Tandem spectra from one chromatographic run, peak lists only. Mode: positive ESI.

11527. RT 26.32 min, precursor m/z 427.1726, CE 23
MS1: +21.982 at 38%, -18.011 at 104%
strong (>30%): 427.172
medium (5-30%): 131.058 253.945 209.927 377.016

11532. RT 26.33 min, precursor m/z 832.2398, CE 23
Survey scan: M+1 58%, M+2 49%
strong (>30%): 355.070 356.072 299.063
medium (5-30%): 239.095 679.691 246.141 415.036 284.962 458.965 382.018

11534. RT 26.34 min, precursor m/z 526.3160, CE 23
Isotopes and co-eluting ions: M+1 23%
strong (>30%): 129.161 200.555 69.284 256.347 119.321 159.190 57.734 108.168 146.868

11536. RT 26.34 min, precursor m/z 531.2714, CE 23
strong (>30%): 531.273
medium (5-30%): 438.192 448.209 155.979 325.753 461.880 521.759

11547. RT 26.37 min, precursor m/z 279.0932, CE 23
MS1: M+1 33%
strong (>30%): 279.093
medium (5-30%): 57.041
weak (<5%): 102.881 246.021 136.828

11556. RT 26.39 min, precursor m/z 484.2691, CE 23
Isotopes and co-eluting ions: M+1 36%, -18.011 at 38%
strong (>30%): 484.275
medium (5-30%): 133.086 228.966 293.800 298.808 119.133 414.873 169.911 283.003 141.841

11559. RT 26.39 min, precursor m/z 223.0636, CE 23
strong (>30%): 223.064
medium (5-30%): 202.089 65.011 151.853

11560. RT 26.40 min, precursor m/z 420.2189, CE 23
strong (>30%): 202.090 223.757 150.882 159.151

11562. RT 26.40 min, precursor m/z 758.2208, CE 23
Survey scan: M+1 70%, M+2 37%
strong (>30%): 299.062 429.089 503.107 355.070 415.037 359.028 281.051
medium (5-30%): 239.095 221.085 341.019

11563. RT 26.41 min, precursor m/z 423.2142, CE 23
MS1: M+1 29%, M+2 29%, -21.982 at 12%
strong (>30%): 423.214
weak (<5%): 355.977 318.983 228.968 337.300 318.032 414.091 296.829

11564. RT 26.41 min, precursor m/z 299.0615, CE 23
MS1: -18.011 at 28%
strong (>30%): 225.128 299.063
medium (5-30%): 228.971 97.063 70.074 285.228 197.788

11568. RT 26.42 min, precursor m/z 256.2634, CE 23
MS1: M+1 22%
strong (>30%): 256.263
weak (<5%): 202.078

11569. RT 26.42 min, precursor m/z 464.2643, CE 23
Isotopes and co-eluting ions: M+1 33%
strong (>30%): 202.078
medium (5-30%): 339.679 274.289 76.006 68.915 314.065

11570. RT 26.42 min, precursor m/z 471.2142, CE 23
strong (>30%): 471.215
medium (5-30%): 202.078 203.083 228.970 241.912 455.896 295.148 199.968

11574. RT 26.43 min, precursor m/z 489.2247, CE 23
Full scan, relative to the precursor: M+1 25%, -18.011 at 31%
strong (>30%): 489.225
medium (5-30%): 202.078
weak (<5%): 135.931 109.983

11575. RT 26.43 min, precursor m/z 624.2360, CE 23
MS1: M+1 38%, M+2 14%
strong (>30%): 202.078
medium (5-30%): 203.081 515.307 429.195 285.973 169.945 73.899

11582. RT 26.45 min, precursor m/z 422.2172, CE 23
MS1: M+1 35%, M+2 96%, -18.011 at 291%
strong (>30%): 202.078
medium (5-30%): 228.962 90.961 83.882

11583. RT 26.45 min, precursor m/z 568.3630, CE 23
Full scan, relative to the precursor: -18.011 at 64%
strong (>30%): 202.078
medium (5-30%): 228.971 150.288 72.849 380.633 72.234 73.497 90.734

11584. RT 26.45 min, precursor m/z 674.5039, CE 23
strong (>30%): 202.078
medium (5-30%): 133.086 581.433 148.176 409.035 293.188 318.700

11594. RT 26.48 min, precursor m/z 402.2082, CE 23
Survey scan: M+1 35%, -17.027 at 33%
strong (>30%): 283.264 223.154 338.922 112.150 231.291 303.788

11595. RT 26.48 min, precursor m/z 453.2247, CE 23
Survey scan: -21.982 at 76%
strong (>30%): 453.224
medium (5-30%): 269.240 243.786 375.024 408.421 385.180 87.076 422.214 259.782 60.989

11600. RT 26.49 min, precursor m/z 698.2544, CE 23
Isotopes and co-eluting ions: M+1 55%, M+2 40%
strong (>30%): 228.962 369.124 146.187 429.308 137.844 82.897 300.983 529.383 107.974

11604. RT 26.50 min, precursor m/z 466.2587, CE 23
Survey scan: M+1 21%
strong (>30%): 228.968 364.731 104.014 340.904 139.088 341.061

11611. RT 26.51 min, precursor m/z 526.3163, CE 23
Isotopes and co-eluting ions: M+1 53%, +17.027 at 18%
strong (>30%): 327.202 133.086 228.966 272.241 191.824

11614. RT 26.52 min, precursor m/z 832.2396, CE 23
strong (>30%): 356.070 355.070 281.051
medium (5-30%): 299.061 239.095 221.085 134.960

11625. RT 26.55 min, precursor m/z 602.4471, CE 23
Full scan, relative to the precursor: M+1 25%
strong (>30%): 89.060 133.086 203.198 602.441

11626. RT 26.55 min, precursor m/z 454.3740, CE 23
strong (>30%): 117.856 66.913 242.074 222.924 130.947 75.100

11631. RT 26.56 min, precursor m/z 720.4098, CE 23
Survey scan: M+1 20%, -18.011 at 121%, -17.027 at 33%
strong (>30%): 202.089 228.971 426.305 385.690 594.775 392.098 84.114 570.597 388.339

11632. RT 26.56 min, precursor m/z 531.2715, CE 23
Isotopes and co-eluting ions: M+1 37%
strong (>30%): 531.272
weak (<5%): 297.680 448.713 58.078 499.080

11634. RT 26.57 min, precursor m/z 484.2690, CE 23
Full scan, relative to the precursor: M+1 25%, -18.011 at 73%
strong (>30%): 484.274
medium (5-30%): 467.359 202.089 89.060 133.086 464.354 121.948
weak (<5%): 228.970 287.189 392.237

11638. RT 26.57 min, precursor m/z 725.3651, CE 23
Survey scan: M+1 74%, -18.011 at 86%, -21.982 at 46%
strong (>30%): 725.366
weak (<5%): 208.148 597.366 571.409 99.932 136.176

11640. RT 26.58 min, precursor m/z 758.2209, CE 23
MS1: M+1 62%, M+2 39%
strong (>30%): 299.062 503.108 429.089 415.037 359.029 355.069 281.051
medium (5-30%): 239.095 221.085 341.018

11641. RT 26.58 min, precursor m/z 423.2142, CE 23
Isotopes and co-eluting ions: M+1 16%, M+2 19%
strong (>30%): 423.214
weak (<5%): 89.060 71.095 386.147 381.347 214.202 51.899

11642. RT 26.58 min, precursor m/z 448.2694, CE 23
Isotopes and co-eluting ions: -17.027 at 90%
strong (>30%): 202.090 224.130 203.112 54.915 293.136 129.899 55.941

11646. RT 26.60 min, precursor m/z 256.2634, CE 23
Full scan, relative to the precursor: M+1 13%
strong (>30%): 256.263

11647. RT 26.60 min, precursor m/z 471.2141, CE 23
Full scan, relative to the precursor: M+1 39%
strong (>30%): 471.214
weak (<5%): 202.066 405.321 228.960 241.942 429.365 133.831 248.855 212.777 104.139

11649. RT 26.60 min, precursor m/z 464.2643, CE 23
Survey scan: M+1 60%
strong (>30%): 280.161 109.105 389.930 144.825 79.115 60.995 297.083 132.954 331.217 57.940

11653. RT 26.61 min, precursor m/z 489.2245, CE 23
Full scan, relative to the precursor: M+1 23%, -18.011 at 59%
strong (>30%): 489.225
weak (<5%): 57.520 98.096 64.410

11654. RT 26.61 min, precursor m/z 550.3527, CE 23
strong (>30%): 202.089 140.947 96.883 246.768 129.101 285.028 71.888 432.977

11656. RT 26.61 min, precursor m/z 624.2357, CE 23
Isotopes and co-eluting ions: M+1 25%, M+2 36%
strong (>30%): 202.090 473.054 392.230 376.345 144.011

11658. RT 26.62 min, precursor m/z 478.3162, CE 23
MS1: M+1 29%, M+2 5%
strong (>30%): 333.280 331.959 173.068 254.953 395.079 68.023 450.727

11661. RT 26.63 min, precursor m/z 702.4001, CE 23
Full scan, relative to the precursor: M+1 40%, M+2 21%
strong (>30%): 133.086 503.306 89.060 228.965 498.809 578.289 493.258 668.098 177.112 199.173

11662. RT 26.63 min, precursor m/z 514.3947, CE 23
strong (>30%): 202.090 497.370 177.112 89.060 172.177 298.135 215.202 342.255 427.969 75.980

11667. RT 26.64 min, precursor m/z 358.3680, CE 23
strong (>30%): 358.368
weak (<5%): 228.972

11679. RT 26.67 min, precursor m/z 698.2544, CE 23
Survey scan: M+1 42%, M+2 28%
strong (>30%): 239.096 228.962 457.969 80.948 369.124 541.653 397.166 261.711 639.498 358.271

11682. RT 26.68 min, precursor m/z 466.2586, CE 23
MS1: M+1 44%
strong (>30%): 228.962 337.237 437.694 88.072 126.124 108.132 185.131

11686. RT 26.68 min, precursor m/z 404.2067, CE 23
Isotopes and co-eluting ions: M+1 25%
strong (>30%): 105.082 138.906 86.870 249.049 341.213 379.151 202.790 56.911

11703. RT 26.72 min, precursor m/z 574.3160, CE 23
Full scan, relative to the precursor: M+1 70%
strong (>30%): 228.970 141.162 197.919 358.324 62.976 210.128 87.014

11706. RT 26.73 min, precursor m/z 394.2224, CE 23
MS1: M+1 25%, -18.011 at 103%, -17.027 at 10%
strong (>30%): 88.978 228.966 281.523 70.160 234.797 284.596 71.767 88.555

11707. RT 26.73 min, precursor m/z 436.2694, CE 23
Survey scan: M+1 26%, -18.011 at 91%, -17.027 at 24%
strong (>30%): 228.964 99.037 131.927 102.035 426.724 111.062

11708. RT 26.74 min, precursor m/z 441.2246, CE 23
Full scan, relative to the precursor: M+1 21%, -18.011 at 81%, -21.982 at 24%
strong (>30%): 441.224
weak (<5%): 228.971 155.918 118.067 94.010

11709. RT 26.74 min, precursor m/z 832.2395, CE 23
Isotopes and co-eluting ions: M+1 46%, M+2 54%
strong (>30%): 355.070 299.063
medium (5-30%): 221.085 429.089 239.095 415.038 149.045 359.028 281.052 133.086

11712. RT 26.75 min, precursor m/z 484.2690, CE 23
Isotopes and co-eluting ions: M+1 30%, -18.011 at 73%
strong (>30%): 484.275
medium (5-30%): 228.965 467.360 327.202 133.086 89.060 434.080 323.359 177.111 121.018

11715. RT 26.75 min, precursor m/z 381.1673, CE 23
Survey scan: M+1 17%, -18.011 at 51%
strong (>30%): 381.167
weak (<5%): 270.713 76.044 75.105 304.048 187.016 167.984 117.010

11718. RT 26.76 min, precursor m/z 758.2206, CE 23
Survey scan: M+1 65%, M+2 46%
strong (>30%): 299.062 429.088 415.036 503.106
medium (5-30%): 355.069 359.028 281.051 239.095 221.085 149.045

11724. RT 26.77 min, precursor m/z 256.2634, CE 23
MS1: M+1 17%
strong (>30%): 256.263

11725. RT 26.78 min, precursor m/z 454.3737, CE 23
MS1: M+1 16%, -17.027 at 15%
strong (>30%): 228.967 89.060 342.985 437.347 267.112 379.222 85.928 433.123 65.018 333.813

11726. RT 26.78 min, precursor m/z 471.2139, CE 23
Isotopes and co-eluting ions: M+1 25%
strong (>30%): 471.214
medium (5-30%): 405.322 228.961
weak (<5%): 228.974 296.761 60.015 225.755 251.266 314.155 91.881

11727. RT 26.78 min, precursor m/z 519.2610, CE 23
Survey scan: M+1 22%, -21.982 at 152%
strong (>30%): 519.261
weak (<5%): 299.061 71.987 228.971 68.016 229.860

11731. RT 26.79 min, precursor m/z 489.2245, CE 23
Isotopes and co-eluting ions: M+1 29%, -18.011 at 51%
strong (>30%): 489.226
weak (<5%): 202.089 228.972 88.978 400.985 405.161 85.074 113.084 138.018

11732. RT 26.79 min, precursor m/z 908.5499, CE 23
strong (>30%): 202.089 133.086 356.070 752.986 228.969 792.512 355.069 624.337 329.190 105.070

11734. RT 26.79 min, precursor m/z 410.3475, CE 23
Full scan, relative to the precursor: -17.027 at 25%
strong (>30%): 246.036 283.086 179.847

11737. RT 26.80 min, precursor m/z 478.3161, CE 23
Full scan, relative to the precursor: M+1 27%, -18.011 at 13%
strong (>30%): 202.089 328.613 57.232 124.762 55.041 83.515 81.762 101.804 155.262 71.848

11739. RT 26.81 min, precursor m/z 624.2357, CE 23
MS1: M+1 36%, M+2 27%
strong (>30%): 228.964 108.998 160.907 82.114

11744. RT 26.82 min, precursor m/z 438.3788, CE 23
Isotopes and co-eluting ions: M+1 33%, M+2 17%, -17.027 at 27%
strong (>30%): 228.968 108.130 71.098

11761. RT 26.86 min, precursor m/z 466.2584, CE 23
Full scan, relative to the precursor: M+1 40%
strong (>30%): 50.091 70.843 87.435 131.299 126.650 135.647 76.447 440.006 296.875

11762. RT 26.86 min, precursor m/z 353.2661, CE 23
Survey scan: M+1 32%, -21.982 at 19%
strong (>30%): 353.266
weak (<5%): 228.971 70.071 281.180

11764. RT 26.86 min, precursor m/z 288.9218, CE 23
strong (>30%): 256.264 202.089
medium (5-30%): 84.911 132.117 107.065 192.813 256.945

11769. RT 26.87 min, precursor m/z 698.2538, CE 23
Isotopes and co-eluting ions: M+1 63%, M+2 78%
strong (>30%): 239.095 369.119 656.719 370.825 272.341 221.085 88.978 89.114 609.362 100.027

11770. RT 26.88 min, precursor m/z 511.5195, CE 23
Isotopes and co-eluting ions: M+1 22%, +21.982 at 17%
strong (>30%): 202.089 89.060 124.036 203.880

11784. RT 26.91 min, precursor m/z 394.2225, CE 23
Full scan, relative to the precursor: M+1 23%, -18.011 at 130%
strong (>30%): 88.978 169.829 282.947 90.989 169.112 63.940 179.106 247.917

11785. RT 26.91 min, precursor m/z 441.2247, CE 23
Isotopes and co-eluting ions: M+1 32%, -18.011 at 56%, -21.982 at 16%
strong (>30%): 441.224
weak (<5%): 361.350 386.769 71.013 292.054

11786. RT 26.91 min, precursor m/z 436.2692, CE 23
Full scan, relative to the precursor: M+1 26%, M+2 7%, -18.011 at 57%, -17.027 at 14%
strong (>30%): 88.978 71.055 64.935 203.156 220.095 189.078

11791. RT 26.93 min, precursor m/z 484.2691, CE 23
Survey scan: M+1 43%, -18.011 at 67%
strong (>30%): 484.275
medium (5-30%): 202.090 228.961 323.379 364.110 68.018 93.966 133.086 284.726 214.753

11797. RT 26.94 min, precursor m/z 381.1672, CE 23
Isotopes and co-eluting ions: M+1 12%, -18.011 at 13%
strong (>30%): 381.167
weak (<5%): 86.019 116.107 224.038 98.049 64.009 57.933

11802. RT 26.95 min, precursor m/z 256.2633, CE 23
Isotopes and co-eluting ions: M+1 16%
strong (>30%): 256.263

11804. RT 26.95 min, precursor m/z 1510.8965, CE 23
strong (>30%): 228.972 554.055 925.855 228.960 221.911 547.545 358.689 1451.460 336.913 298.870

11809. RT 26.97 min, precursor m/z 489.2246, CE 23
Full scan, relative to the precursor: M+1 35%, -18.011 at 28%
strong (>30%): 489.225
weak (<5%): 433.251 81.006 88.978 117.125

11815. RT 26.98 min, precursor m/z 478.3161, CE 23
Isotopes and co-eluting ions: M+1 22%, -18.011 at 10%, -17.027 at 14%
strong (>30%): 228.966 77.980 385.302 111.128 79.946

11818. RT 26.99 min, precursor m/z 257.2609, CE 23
strong (>30%): 257.267
weak (<5%): 256.264

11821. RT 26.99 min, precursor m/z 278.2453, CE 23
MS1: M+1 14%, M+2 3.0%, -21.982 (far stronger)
strong (>30%): 278.245
weak (<5%): 130.025 143.865 162.032 246.056 69.976 165.871 153.049

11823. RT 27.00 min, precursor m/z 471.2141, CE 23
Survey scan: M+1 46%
strong (>30%): 471.214
medium (5-30%): 228.967
weak (<5%): 237.133 405.322 157.203 298.372 174.118 361.844 205.233 355.294

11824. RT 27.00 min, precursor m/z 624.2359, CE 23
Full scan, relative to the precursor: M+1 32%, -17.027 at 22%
strong (>30%): 411.804 99.099 179.226 234.225 293.094 185.858 157.894 431.041 522.627

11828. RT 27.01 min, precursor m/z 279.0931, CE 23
strong (>30%): 279.093
medium (5-30%): 149.023 228.970 80.948 129.954 213.802
weak (<5%): 55.026

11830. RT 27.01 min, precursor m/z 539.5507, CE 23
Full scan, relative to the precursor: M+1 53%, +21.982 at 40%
strong (>30%): 202.090 492.571 417.479 175.091

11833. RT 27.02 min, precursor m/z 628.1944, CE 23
strong (>30%): 455.048 402.479 209.115 364.378 76.965

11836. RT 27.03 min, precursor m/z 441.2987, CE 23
strong (>30%): 441.296
medium (5-30%): 187.155 154.844 92.996 51.032

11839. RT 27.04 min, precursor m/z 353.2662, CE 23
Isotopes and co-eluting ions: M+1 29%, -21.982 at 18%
strong (>30%): 353.266
weak (<5%): 88.978 85.066 162.018 134.905 115.900

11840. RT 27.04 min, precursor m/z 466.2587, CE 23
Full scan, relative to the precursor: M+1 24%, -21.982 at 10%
strong (>30%): 98.988 305.067 123.292 418.565 76.234 60.239 52.843

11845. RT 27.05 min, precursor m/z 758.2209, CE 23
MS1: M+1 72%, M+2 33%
strong (>30%): 299.062 429.088 503.107 355.069 415.036 281.051 359.028
medium (5-30%): 221.085 341.018 239.096

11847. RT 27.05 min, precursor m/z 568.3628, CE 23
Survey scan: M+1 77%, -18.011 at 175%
strong (>30%): 202.089 278.911 294.180 458.282 403.211 151.062 192.065 68.051

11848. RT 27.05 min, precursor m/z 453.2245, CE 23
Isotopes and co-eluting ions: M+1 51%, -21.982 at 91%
strong (>30%): 453.224
medium (5-30%): 426.985 333.830 444.745 228.966 357.426 80.071 51.024 73.022

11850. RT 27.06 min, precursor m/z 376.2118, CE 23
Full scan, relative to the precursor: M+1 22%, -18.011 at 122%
strong (>30%): 376.214 293.943 60.086 172.172 300.057 92.962 121.038

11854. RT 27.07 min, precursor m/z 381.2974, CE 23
strong (>30%): 381.298
weak (<5%): 160.118 331.061 241.942 347.844

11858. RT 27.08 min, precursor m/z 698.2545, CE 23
strong (>30%): 295.104 228.966 649.296 325.323 88.121 129.111 690.317 104.923

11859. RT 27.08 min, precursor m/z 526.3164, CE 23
strong (>30%): 327.202 87.034 57.903 291.928 63.018 71.094 119.045

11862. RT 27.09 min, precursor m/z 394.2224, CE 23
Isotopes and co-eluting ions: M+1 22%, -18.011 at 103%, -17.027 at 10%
strong (>30%): 237.178 220.930 75.061 94.877 352.318

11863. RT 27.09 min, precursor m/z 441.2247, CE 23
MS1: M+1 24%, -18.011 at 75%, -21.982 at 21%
strong (>30%): 441.224
weak (<5%): 362.011 265.251 326.266 236.752

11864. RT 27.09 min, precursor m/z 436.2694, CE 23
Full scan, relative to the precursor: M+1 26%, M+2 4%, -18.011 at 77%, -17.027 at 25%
strong (>30%): 68.412 105.714 52.305 51.570 55.692 56.078 134.251 348.443 167.778 180.509

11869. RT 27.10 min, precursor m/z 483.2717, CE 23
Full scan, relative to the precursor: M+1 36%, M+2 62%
strong (>30%): 228.964 428.287 158.066 188.979 472.189 115.912 127.144 438.955 217.752 162.861

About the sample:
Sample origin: Homo sapiens
Mass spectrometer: Thermo Orbitrap Exploris 240
This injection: material: cultured fibroblast cells; time: 24 hours post infection; treatment: mock infection; strain: HFF-hTERT fibroblasts; infection status: Uninfected
Data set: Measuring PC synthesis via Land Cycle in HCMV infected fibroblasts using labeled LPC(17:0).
